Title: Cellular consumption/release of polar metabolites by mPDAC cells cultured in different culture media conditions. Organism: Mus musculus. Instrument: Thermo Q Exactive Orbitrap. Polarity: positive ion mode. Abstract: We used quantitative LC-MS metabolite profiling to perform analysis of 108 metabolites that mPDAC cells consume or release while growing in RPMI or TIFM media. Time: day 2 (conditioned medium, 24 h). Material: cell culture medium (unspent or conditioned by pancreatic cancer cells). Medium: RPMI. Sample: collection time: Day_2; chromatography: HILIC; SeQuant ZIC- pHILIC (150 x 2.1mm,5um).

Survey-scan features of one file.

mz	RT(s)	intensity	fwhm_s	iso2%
221.142	249	7.4e4	29	-
360.324	249	5.1e4	31	-
444.895	249	5.0e4	59	-
98.072	249	4.8e4	67	-
638.336	249	4.6e4	16	-
125.091	249	4.5e4	11	-
329.143	249	4.5e4	19	-
205.091	251	6.7e4	16	-
233.150	251	6.7e4	24	-
138.067	251	6.6e4	11	-
163.089	251	6.5e4	22	-
540.536	251	4.8e4	53	-
398.233	251	4.6e4	29	-
136.043	252	1.8e5	91	-
176.092	252	8.9e4	22	-
120.056	252	4.6e4	63	-
229.155	253	1.2e5	25	-
322.911	253	9.1e4	103	-
272.151	253	5.5e4	74	-
150.055	254	4.4e5	13	-
614.484	254	5.1e4	28	-
316.119	254	4.6e4	16	-
224.129	254	4.3e4	52	-
165.105	256	1.5e5	11	-
232.155	256	9.6e4	23	-
241.094	256	6.3e4	14	-
638.134	256	4.9e4	13	-
239.111	256	4.5e4	12	-
271.075	257	1.7e5	17	-
104.067	257	5.2e4	57	-
124.040	258	7.8e4	13	-
312.131	258	4.9e4	16	-
238.108	259	3.6e5	15	-
245.125	259	9.9e4	17	-
216.160	259	7.9e4	31	-
219.080	259	4.7e4	18	-
328.140	260	1.7e5	18	-
77.070	262	8.3e4	16	-
226.129	263	2.2e5	16	-
167.082	263	5.5e4	42	-
209.102	264	2.3e5	16	-
108.068	264	6.6e4	54	-
247.124	264	6.0e4	12	-
231.084	265	5.2e4	17	-
218.103	265	4.5e4	25	-
146.082	268	1.5e5	34	-
205.074	268	4.5e4	18	-
283.136	269	1.1e5	16	-
237.137	269	9.9e4	17	-
206.082	269	9.6e4	17	-
274.108	269	4.4e4	17	-
175.083	270	1.5e5	10	-
269.162	270	1.2e5	22	-
281.202	270	1.0e5	22	-
203.114	270	6.3e4	6	-
281.123	270	6.0e4	17	-
130.065	270	5.9e4	15	-
281.116	270	5.5e4	13	-
378.072	270	4.6e4	12	-
181.109	271	6.4e5	15	-
268.105	271	5.6e5	17	-
282.127	271	5.2e5	17	-
278.138	271	4.2e5	17	-
387.097	271	2.1e5	16	-
323.175	271	1.1e5	15	-
163.098	271	6.8e4	12	-
70.780	271	6.2e4	13	-
145.061	271	4.7e4	17	-
219.135	272	1.7e5	22	-
328.131	272	1.1e5	15	-
177.124	272	8.4e4	19	-
283.140	274	1.4e5	15	-
402.127	274	8.7e4	25	-
386.101	274	4.8e4	15	-
75.100	275	4.7e4	41	-
196.095	276	2.6e5	15	-
128.107	276	1.7e5	15	-
139.076	276	1.5e5	17	-
180.102	276	7.3e4	29	-
173.092	276	4.5e4	25	-
178.108	277	1.8e5	17	-
183.116	277	5.5e4	21	-
172.097	279	1.6e5	27	-
224.092	280	1.3e5	16	-
268.151	280	4.8e4	18	-
189.124	281	1.3e5	47	-
268.143	281	9.7e4	17	-
259.112	281	4.6e4	13	-
166.090	283	3.2e5	12	-
258.109	285	4.4e5	16	-
276.145	285	2.1e5	23	-
282.166	285	1.1e5	16	-
250.140	285	1.1e5	18	-
112.051	285	5.8e4	23	-
262.130	285	5.0e4	13	-
136.076	285	4.4e4	35	-
144.928	286	4.9e4	54	-
183.049	286	4.8e4	11	-
326.127	287	4.7e4	16	-
142.086	288	8.5e4	18	-
70.065	288	4.4e4	16	-
324.126	289	1.6e5	21	-
137.069	289	1.1e5	15	-
327.125	289	8.4e4	16	-
159.537	289	4.7e4	11	-
140.076	291	6.3e5	15	-
119.100	291	5.2e4	13	-
221.093	291	4.9e4	12	-
180.066	292	3.5e5	16	-
136.062	293	5.9e5	15	-
142.076	293	2.7e5	16	-
162.105	293	1.3e5	15	-
182.106	293	1.2e5	16	-
164.121	293	8.8e4	16	-
130.098	294	3.6e5	118	-
135.115	294	8.5e4	88	-
196.066	294	4.6e4	16	-
188.958	294	4.4e4	46	-
206.123	296	2.2e5	16	-
141.086	296	1.0e5	6	-
141.095	296	5.3e4	11	-
134.027	297	4.9e5	15	-
288.124	297	7.8e4	22	-
260.161	297	6.7e4	47	-
244.141	297	5.0e4	16	-
104.074	298	5.8e4	34	-
137.038	298	5.0e4	12	-
120.104	299	3.2e5	8	-
117.102	299	3.1e5	13	-
258.171	299	8.7e4	16	-
210.134	300	4.5e5	17	-
117.080	302	1.9e5	5	-
173.129	303	5.5e4	42	-
496.422	303	5.4e4	30	-
180.106	303	4.3e4	12	-
144.066	304	7.3e4	25	-
152.057	304	6.5e4	28	-
234.186	304	5.2e4	10	-
226.149	304	4.3e4	14	-
135.067	305	9.3e4	19	-
309.152	305	7.6e4	23	-
217.119	305	6.5e4	23	-
335.045	305	6.1e4	7	-
662.503	305	5.4e4	6	-
201.087	305	5.4e4	90	-
556.443	305	4.9e4	62	-
141.066	305	4.5e4	16	-
134.118	305	4.4e4	16	-
242.100	306	6.4e5	18	-
146.118	306	3.2e5	22	-
328.173	306	9.3e4	17	-
172.093	306	8.9e4	19	-
424.038	306	8.4e4	8	-
310.238	306	6.7e4	29	-
182.112	306	6.6e4	14	-
111.056	306	6.6e4	55	-
614.484	306	5.9e4	11	-
262.125	306	5.6e4	31	-
157.074	306	5.6e4	18	-
136.097	306	5.1e4	65	-
112.087	308	1.5e5	95	-
100.112	308	1.3e5	142	-
345.226	308	6.6e4	11	-
180.094	308	6.3e4	13	-
86.097	308	5.9e4	42	-
133.064	308	5.5e4	17	-
193.128	308	5.5e4	16	-
128.954	309	3.1e5	155	-
89.090	309	2.8e5	14	-
202.108	309	2.8e5	19	-
305.125	309	2.5e5	22	-
336.196	309	1.8e5	12	-
211.138	309	1.1e5	24	-
115.064	309	1.1e5	6	-
159.537	309	8.1e4	14	-
231.153	309	4.8e4	13	-
137.108	309	4.4e4	51	-
117.090	310	5.9e5	13	-
230.145	310	5.9e5	11	-
183.116	310	5.6e5	17	-
116.079	310	4.1e5	14	-
139.067	310	3.5e5	14	-
355.217	310	3.3e5	14	-
117.080	310	2.6e5	12	-
454.420	310	2.5e5	16	-
228.145	310	2.5e5	17	-
117.095	310	2.4e5	8	-
117.074	310	2.4e5	10	-
158.082	310	1.2e5	41	-
246.115	310	9.0e4	14	-
324.092	310	8.0e4	19	-
243.104	310	7.5e4	20	-
234.160	310	6.0e4	14	-
284.197	310	5.1e4	14	-
104.107	310	4.5e4	33	-
117.082	311	6.1e5	11	-
117.097	311	3.3e5	5	-
251.131	311	3.0e5	18	-
117.072	311	2.7e5	6	-
158.112	311	2.2e5	13	-
